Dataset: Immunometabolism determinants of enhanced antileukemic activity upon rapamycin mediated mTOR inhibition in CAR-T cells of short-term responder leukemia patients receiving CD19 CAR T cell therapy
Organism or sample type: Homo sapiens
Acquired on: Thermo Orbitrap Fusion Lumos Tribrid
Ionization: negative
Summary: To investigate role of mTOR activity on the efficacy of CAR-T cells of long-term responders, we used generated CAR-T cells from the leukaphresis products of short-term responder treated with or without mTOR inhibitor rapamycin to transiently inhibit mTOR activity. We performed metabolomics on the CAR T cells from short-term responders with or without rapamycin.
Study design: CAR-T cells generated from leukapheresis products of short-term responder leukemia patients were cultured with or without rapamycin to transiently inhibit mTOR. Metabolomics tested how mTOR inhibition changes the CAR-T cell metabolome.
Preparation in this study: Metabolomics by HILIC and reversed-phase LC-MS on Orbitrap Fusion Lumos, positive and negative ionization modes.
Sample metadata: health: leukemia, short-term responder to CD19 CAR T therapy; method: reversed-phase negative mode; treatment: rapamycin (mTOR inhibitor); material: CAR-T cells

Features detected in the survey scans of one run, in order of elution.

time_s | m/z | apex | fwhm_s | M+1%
818 | 404.999 | 6.2e5 | 61 | -
818 | 340.985 | 5.9e5 | 38 | -
818 | 473.024 | 5.7e5 | 60 | -
818 | 433.030 | 4.9e5 | 55 | -
818 | 448.986 | 3.4e5 | 57 | -
818 | 205.009 | 2.3e5 | 19 | -
818 | 166.993 | 2.1e5 | 10 | -
818 | 475.059 | 1.8e5 | 7 | -
818 | 186.999 | 1.8e5 | 5 | -
819 | 459.027 | 5.7e5 | 65 | -
819 | 351.045 | 1.6e5 | 4 | -
820 | 477.037 | 4.5e5 | 81 | -
820 | 557.044 | 2.0e5 | 12 | -
821 | 471.027 | 5.3e5 | 49 | -
821 | 215.165 | 2.0e5 | 2 | -
821 | 505.049 | 2.4e5 | 39 | -
822 | 178.993 | 2.0e5 | 8 | -
823 | 437.005 | 7.6e5 | 51 | -
823 | 485.005 | 7.0e5 | 51 | -
823 | 479.014 | 6.9e5 | 63 | -
823 | 464.999 | 6.6e5 | 48 | -
823 | 425.005 | 6.3e5 | 53 | -
823 | 441.018 | 5.8e5 | 63 | -
823 | 311.223 | 5.6e5 | 14 | -
823 | 515.051 | 4.4e5 | 50 | -
823 | 549.037 | 4.4e5 | 57 | -
823 | 412.986 | 4.2e5 | 47 | -
823 | 503.033 | 3.9e5 | 53 | -
823 | 441.036 | 3.6e5 | 56 | -
823 | 563.053 | 3.2e5 | 40 | -
823 | 506.989 | 3.1e5 | 44 | -
823 | 497.061 | 2.9e5 | 47 | -
823 | 460.986 | 2.5e5 | 35 | -
823 | 513.055 | 2.3e5 | 21 | -
823 | 462.983 | 2.1e5 | 25 | -
823 | 613.050 | 1.7e5 | 6 | -
823 | 197.003 | 1.7e5 | 6 | -
823 | 432.992 | 6.6e5 | 46 | -
823 | 539.015 | 4.5e5 | 68 | -
823 | 571.040 | 3.9e5 | 43 | -
